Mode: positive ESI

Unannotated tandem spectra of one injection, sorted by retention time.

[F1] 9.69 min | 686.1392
Abundant (over 30%): 215.140 683.484 683.984 684.449 684.497
Less abundant (5 to 30%): 141.129 165.920 331.242 361.219 684.194

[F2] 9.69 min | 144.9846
Abundant (over 30%): 121.966 144.981
Less abundant (5 to 30%): 131.960
Low abundance (up to 5%): 118.966

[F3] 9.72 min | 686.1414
Abundant (over 30%): 145.107 267.180 305.866 325.227 434.957 467.313 683.467 683.974 684.472 684.593

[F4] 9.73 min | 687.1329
Abundant (over 30%): 687.135
Less abundant (5 to 30%): 683.468 683.976 684.465 685.097 685.235 685.442 685.487
Low abundance (up to 5%): 247.833 325.228

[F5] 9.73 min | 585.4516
Abundant (over 30%): 585.453
Less abundant (5 to 30%): 133.096 217.108 228.023 240.120 241.943 530.395 558.018 558.119 583.488

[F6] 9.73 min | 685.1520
Abundant (over 30%): 237.146 251.121 325.220 671.086 680.469 680.606 681.459 681.524 683.381 683.480

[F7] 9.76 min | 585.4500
Abundant (over 30%): 585.448
Less abundant (5 to 30%): 80.945 583.298 583.489
Low abundance (up to 5%): 157.169 219.059 245.139 351.188 544.990 558.035

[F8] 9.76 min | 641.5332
Abundant (over 30%): 639.950 641.526
Less abundant (5 to 30%): 159.139 174.030 176.135 283.260 325.272 389.228 492.840 639.454

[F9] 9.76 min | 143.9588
Abundant (over 30%): 121.966
Less abundant (5 to 30%): 115.956 126.109 127.980 128.038 131.962
Low abundance (up to 5%): 103.955 116.950

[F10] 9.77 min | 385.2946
Abundant (over 30%): 385.296
Less abundant (5 to 30%): 90.972 123.038 147.119 169.086 239.101 297.070 319.231 383.170 383.319

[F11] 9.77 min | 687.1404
Abundant (over 30%): 687.136
Less abundant (5 to 30%): 185.117 683.989 684.454 684.812 684.965 685.216 685.439
Low abundance (up to 5%): 244.171 272.176

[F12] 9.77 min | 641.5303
Abundant (over 30%): 641.530
Less abundant (5 to 30%): 638.454 639.461 639.956
Low abundance (up to 5%): 108.086 123.079 137.059 199.057 227.073 305.006

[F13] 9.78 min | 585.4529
Abundant (over 30%): 585.453
Less abundant (5 to 30%): 113.063 137.061 178.897 237.119 558.017 583.399 583.485
Low abundance (up to 5%): 123.044 247.128

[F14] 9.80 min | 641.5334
Abundant (over 30%): 641.533
Low abundance (up to 5%): 193.110 248.160 361.909 638.438 638.906 639.409 639.446 639.503 639.951

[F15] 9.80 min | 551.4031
Abundant (over 30%): 551.402
Less abundant (5 to 30%): 267.151 311.031 335.159 401.230 499.306 530.252 548.521 549.379 549.854

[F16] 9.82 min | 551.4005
Abundant (over 30%): 551.403
Less abundant (5 to 30%): 131.068 189.120 298.281 302.156 307.109 329.192 526.927 533.483 549.370

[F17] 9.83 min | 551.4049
Abundant (over 30%): 551.406
Low abundance (up to 5%): 139.070 151.091 215.014 275.092 299.126 347.145 502.245 540.229 548.057

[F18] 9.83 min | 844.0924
Abundant (over 30%): 844.088
Less abundant (5 to 30%): 840.070 840.343 840.566 840.813 841.073 841.247 841.564 842.051 842.381

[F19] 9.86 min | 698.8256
Abundant (over 30%): 696.132 696.464 696.809
Less abundant (5 to 30%): 386.238 447.270 695.489 695.573 695.726 696.565 697.131

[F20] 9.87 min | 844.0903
Abundant (over 30%): 840.571 842.561 844.090
Less abundant (5 to 30%): 309.279 756.234 840.069 840.873 841.067 841.588 842.083

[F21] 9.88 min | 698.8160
Abundant (over 30%): 696.129 696.469 696.802
Less abundant (5 to 30%): 157.125 175.151 445.280 551.062 695.718 696.991 697.131

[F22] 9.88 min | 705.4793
Abundant (over 30%): 701.962 702.507 702.532 705.479
Less abundant (5 to 30%): 215.148 217.103 636.425 666.405 703.367 703.494

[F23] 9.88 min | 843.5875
Abundant (over 30%): 843.592
Less abundant (5 to 30%): 283.260 839.547 840.049 840.332 840.581 840.828 841.123 841.348 841.584

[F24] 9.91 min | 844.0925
Abundant (over 30%): 840.578 842.560 844.098
Less abundant (5 to 30%): 822.235 830.997 840.058 840.327 841.055 841.596 841.905

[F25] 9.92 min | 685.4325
Abundant (over 30%): 685.436
Less abundant (5 to 30%): 117.092 239.162 308.202 676.258 681.991 682.124 682.480 682.514 683.483

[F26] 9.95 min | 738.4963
Abundant (over 30%): 735.826 738.498
Less abundant (5 to 30%): 123.037 243.159 283.263 341.154 715.116 735.337 736.026 736.500

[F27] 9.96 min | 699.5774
Abundant (over 30%): 696.469 699.572
Less abundant (5 to 30%): 87.045 247.828 496.330 641.933 695.980 696.128 696.794 697.548

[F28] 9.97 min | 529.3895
Abundant (over 30%): 527.399 529.388
Less abundant (5 to 30%): 95.085 117.952 158.965 173.074 173.094 340.971 417.314 527.283

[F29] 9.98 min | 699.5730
Abundant (over 30%): 699.575
Less abundant (5 to 30%): 247.833 437.275 684.954 695.960 696.129 696.467 696.801 697.493 698.002

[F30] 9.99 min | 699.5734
Abundant (over 30%): 699.574
Less abundant (5 to 30%): 447.301 695.465 696.469 696.795
Low abundance (up to 5%): 117.089 273.184 697.129 697.507 698.002

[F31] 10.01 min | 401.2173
Abundant (over 30%): 399.310
Less abundant (5 to 30%): 115.962 116.971 116.986 133.973 266.051 352.678 354.181 354.662 374.955

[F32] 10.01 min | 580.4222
Abundant (over 30%): 580.429
Less abundant (5 to 30%): 93.069 165.034 229.077 272.205 341.323 382.768 415.000 538.914
Low abundance (up to 5%): 363.234

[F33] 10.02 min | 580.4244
Abundant (over 30%): 580.421
Low abundance (up to 5%): 192.091 216.999 307.173 339.135 380.313 389.243 418.514 559.829 577.391

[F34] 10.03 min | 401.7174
Abundant (over 30%): 352.682 399.310
Less abundant (5 to 30%): 115.961 117.960 126.066 173.094 345.996 353.961 354.675 386.184

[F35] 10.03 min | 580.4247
Abundant (over 30%): 580.426
Less abundant (5 to 30%): 577.388
Low abundance (up to 5%): 166.092 234.120 247.051 279.123 285.283 301.219 357.280 410.763

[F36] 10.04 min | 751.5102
Abundant (over 30%): 751.510
Less abundant (5 to 30%): 87.054 685.445 720.494 742.472 748.503 748.982 749.048 749.514 749.869

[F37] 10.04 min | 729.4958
Abundant (over 30%): 685.435 686.441
Less abundant (5 to 30%): 687.442 729.491
Low abundance (up to 5%): 725.495

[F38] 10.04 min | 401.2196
Abundant (over 30%): 399.310
Less abundant (5 to 30%): 135.009 278.080 280.985 352.672 353.188 382.425 389.707 390.204 401.215

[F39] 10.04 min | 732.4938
Abundant (over 30%): 729.491 729.998 730.498
Less abundant (5 to 30%): 131.008 687.436 688.437 706.157 728.987 729.133 732.504

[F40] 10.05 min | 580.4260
Abundant (over 30%): 580.425
Low abundance (up to 5%): 149.127 199.111 206.142 272.199 282.278 371.158 426.972 533.502 577.396

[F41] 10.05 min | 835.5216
Abundant (over 30%): 173.077
Less abundant (5 to 30%): 174.081 209.085 685.431 716.475 751.513 752.508 755.012 833.349 833.596

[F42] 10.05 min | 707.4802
Abundant (over 30%): 704.493 707.490
Less abundant (5 to 30%): 101.101 175.133 200.120 340.204 422.281 607.381 663.451 705.474

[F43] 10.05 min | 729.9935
Abundant (over 30%): 685.434 686.441
Less abundant (5 to 30%): 687.443 729.996
Low abundance (up to 5%): 688.446

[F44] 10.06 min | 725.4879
Abundant (over 30%): 685.436 686.440
Less abundant (5 to 30%): 663.455 687.443
Low abundance (up to 5%): 439.210 495.264 551.335 552.338 607.391

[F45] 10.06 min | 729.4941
Abundant (over 30%): 685.435 686.438
Less abundant (5 to 30%): 687.440 725.830 726.170 729.494
Low abundance (up to 5%): 725.484 726.497

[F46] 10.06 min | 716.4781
Abundant (over 30%): 716.482
Less abundant (5 to 30%): 269.179 302.226 315.201 379.241 521.092 551.336 661.428 713.513 714.978

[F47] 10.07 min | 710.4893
Abundant (over 30%): 706.818 707.149 707.481 707.985 710.480
Less abundant (5 to 30%): 663.449 706.472 707.227 707.819 708.477

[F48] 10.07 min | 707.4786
Abundant (over 30%): 705.493 705.840 707.479
Less abundant (5 to 30%): 175.132 387.256 614.079 704.516 704.828 704.998 705.297

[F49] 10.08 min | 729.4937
Abundant (over 30%): 685.435 686.440
Less abundant (5 to 30%): 687.440 725.495 725.827 726.164 726.506 729.496
Low abundance (up to 5%): 706.823

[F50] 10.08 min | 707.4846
Abundant (over 30%): 707.482
Less abundant (5 to 30%): 163.054 217.104 467.311 608.399 675.496 696.601 704.001 704.493 705.171

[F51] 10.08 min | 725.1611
Abundant (over 30%): 685.433 686.440
Less abundant (5 to 30%): 439.199 495.266 551.337 663.451 664.458 687.429 725.155
Low abundance (up to 5%): 723.500

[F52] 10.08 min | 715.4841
Abundant (over 30%): 273.166 715.476
Less abundant (5 to 30%): 227.809 247.829 297.197 351.219 415.221 435.274 641.421 709.873

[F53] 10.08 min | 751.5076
Abundant (over 30%): 751.504
Less abundant (5 to 30%): 99.083 215.155 301.152 721.560 747.064 747.577 749.496 749.530 749.838

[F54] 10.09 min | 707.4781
Abundant (over 30%): 707.485
Less abundant (5 to 30%): 117.093 173.083 186.129 628.102 629.484 698.435 704.500 704.804 705.508

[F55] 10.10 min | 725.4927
Abundant (over 30%): 685.436 686.434 725.490
Less abundant (5 to 30%): 205.082 383.143 495.270 663.444 664.477 687.444 723.990

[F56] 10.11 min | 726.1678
Abundant (over 30%): 685.435 686.437 724.496 726.168
Less abundant (5 to 30%): 132.985 496.275 664.439 687.446 723.498 724.238

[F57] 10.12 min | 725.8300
Abundant (over 30%): 685.433 686.432 724.242 725.829
Less abundant (5 to 30%): 309.284 495.262 687.455 723.088 723.505 724.172

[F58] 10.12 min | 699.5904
Abundant (over 30%): 697.492 697.990
Less abundant (5 to 30%): 123.033 247.830 302.209 387.172 389.254 695.797 695.987 697.832

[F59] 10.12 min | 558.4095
Abundant (over 30%): 558.410
Less abundant (5 to 30%): 175.132 183.056 217.084 223.945 373.210 392.926 416.240 555.272 555.414

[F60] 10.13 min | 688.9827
Abundant (over 30%): 685.437 685.974 686.449
Less abundant (5 to 30%): 179.103 197.090 378.863 545.382 686.972 687.145 687.472
